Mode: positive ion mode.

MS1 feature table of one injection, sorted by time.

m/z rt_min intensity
390.950 0.33 1.4e4
306.988 0.33 1.3e4
526.762 0.33 1.2e4
428.826 0.33 1.2e4
367.966 0.33 1.2e4
124.922 0.33 1.1e4
171.150 0.33 9.8e3
319.020 0.33 9.1e3
538.960 0.33 8.4e3
487.111 0.33 7.7e3
606.947 0.33 7.6e3
106.950 0.33 4.2e3
213.077 0.34 3.4e4
197.101 0.34 1.0e4
179.092 0.34 6.7e3
403.999 0.34 5.1e3
284.137 0.34 3.9e3
212.853 0.34 2.8e4
196.879 0.34 2.4e4
203.933 0.34 1.4e4
196.049 0.34 1.1e4
180.904 0.34 7.7e3
300.972 0.34 6.6e3
217.940 0.34 5.6e3
214.850 0.34 5.4e3
364.908 0.35 3.1e4
280.095 0.35 2.5e4
278.987 0.35 1.5e4
162.956 0.35 1.5e4
366.904 0.35 9.6e3
290.149 0.35 3.0e4
332.959 0.35 2.6e4
189.136 0.35 2.1e4
185.960 0.35 1.9e4
169.985 0.35 1.5e4
263.015 0.35 1.5e4
399.146 0.35 1.4e4
385.002 0.35 1.4e4
353.053 0.35 1.3e4
157.108 0.35 8.1e3
468.892 0.35 7.9e3
642.931 0.35 7.7e3
350.931 0.35 7.4e3
305.921 0.35 6.6e3
497.931 0.35 5.3e3
152.032 0.35 4.7e3
615.891 0.35 4.4e3
341.988 0.35 4.1e3
151.048 0.35 4.0e3
452.916 0.35 3.9e3
280.986 0.35 3.7e3
626.955 0.35 3.7e3
398.034 0.35 3.7e3
170.093 0.35 3.6e3
504.966 0.35 3.4e3
369.028 0.36 2.8e4
495.933 0.36 2.0e4
124.999 0.36 1.4e4
414.005 0.36 1.0e4
435.990 0.36 1.0e4
430.009 0.36 8.2e3
516.027 0.36 7.8e3
532.005 0.36 7.6e3
473.945 0.36 6.1e3
331.072 0.36 5.4e3
420.020 0.36 4.8e3
391.190 0.36 4.5e3
467.969 0.36 4.3e3
250.093 0.36 4.1e3
442.006 0.36 3.6e3
494.036 0.36 3.4e3
288.986 0.36 3.4e3
320.977 0.36 3.4e3
84.044 0.36 2.9e4
304.163 0.36 1.3e4
126.022 0.36 1.2e4
276.157 0.36 1.1e4
102.055 0.36 9.0e3
283.020 0.36 8.6e3
489.120 0.36 8.2e3
300.062 0.36 7.1e3
298.996 0.36 6.7e3
377.978 0.36 6.1e3
487.018 0.36 5.4e3
347.037 0.36 4.5e3
524.979 0.36 4.4e3
322.040 0.36 4.3e3
386.965 0.36 4.1e3
306.063 0.36 3.9e3
333.181 0.36 3.8e3
509.003 0.36 3.4e3
510.009 0.36 3.4e3
340.023 0.37 2.5e4
746.219 0.37 2.4e4
730.246 0.37 2.2e4
284.081 0.37 2.0e4
381.082 0.37 2.0e4
324.048 0.37 1.8e4
365.107 0.37 1.6e4
219.050 0.37 1.1e4
344.088 0.37 9.5e3
362.006 0.37 8.9e3
262.103 0.37 7.7e3
249.071 0.37 4.0e3
335.076 0.37 3.7e3
129.066 0.37 2.9e4
543.138 0.37 2.3e4
171.151 0.37 1.9e4
114.066 0.37 1.8e4
527.164 0.37 1.7e4
203.410 0.37 9.3e3
269.237 0.37 5.4e3
381.964 0.37 4.5e3
235.093 0.37 4.1e3
310.115 0.37 3.9e3
260.175 0.38 2.8e4
332.097 0.38 1.4e4
274.093 0.38 1.3e4
138.055 0.38 1.2e4
584.164 0.38 9.0e3
292.108 0.38 8.7e3
568.191 0.38 6.2e3
427.097 0.38 4.7e3
227.069 0.38 4.4e3
329.089 0.38 3.9e3
363.065 0.38 3.4e3
244.082 0.38 2.4e4
705.191 0.38 2.0e4
689.219 0.38 1.5e4
260.057 0.38 1.0e4
329.197 0.38 4.0e3
371.060 0.39 2.8e4
263.088 0.39 2.5e4
369.252 0.39 2.3e4
374.218 0.39 2.2e4
230.097 0.39 2.1e4
134.119 0.39 2.1e4
403.089 0.39 2.0e4
348.072 0.39 2.0e4
247.044 0.39 1.9e4
228.978 0.39 1.1e4
318.185 0.39 1.1e4
361.213 0.39 1.1e4
409.012 0.39 8.3e3
415.050 0.39 8.3e3
431.240 0.39 8.2e3
301.045 0.39 7.7e3
388.231 0.39 6.2e3
331.212 0.39 6.1e3
488.261 0.39 5.6e3
851.273 0.39 4.8e3
867.240 0.39 4.6e3
360.225 0.39 4.4e3
432.235 0.39 4.3e3
177.006 0.39 3.7e3
272.173 0.39 3.5e3
441.043 0.39 3.4e3
158.028 0.40 2.8e4
194.050 0.40 2.3e4
186.111 0.40 2.0e4
228.081 0.40 1.2e4
136.062 0.40 1.1e4
238.039 0.40 1.0e4
112.050 0.40 9.5e3
416.221 0.40 8.4e3
144.102 0.40 8.3e3
187.110 0.40 7.5e3
346.040 0.40 6.8e3
277.103 0.40 6.6e3
216.032 0.40 6.3e3
173.092 0.40 5.8e3
330.063 0.40 5.6e3
150.077 0.40 5.3e3
314.084 0.40 5.2e3
178.087 0.40 5.0e3
405.210 0.40 4.6e3
357.248 0.40 4.3e3
320.111 0.40 3.8e3
249.110 0.40 3.7e3
372.070 0.40 3.6e3
293.947 0.40 3.6e3
378.119 0.40 3.5e3
392.133 0.40 3.5e3
146.028 0.40 1.8e4
172.134 0.40 1.3e4
282.122 0.40 1.2e4
275.936 0.40 5.8e3
192.160 0.40 5.6e3
179.991 0.40 4.3e3
234.908 0.40 3.9e3
327.067 0.40 3.8e3
100.022 0.40 3.5e3
204.380 0.41 2.7e4
145.051 0.41 1.3e4
192.032 0.41 7.0e3
223.965 0.41 4.3e3
207.986 0.41 3.7e3
136.932 0.41 2.0e4
193.931 0.41 7.5e3
161.981 0.41 6.5e3
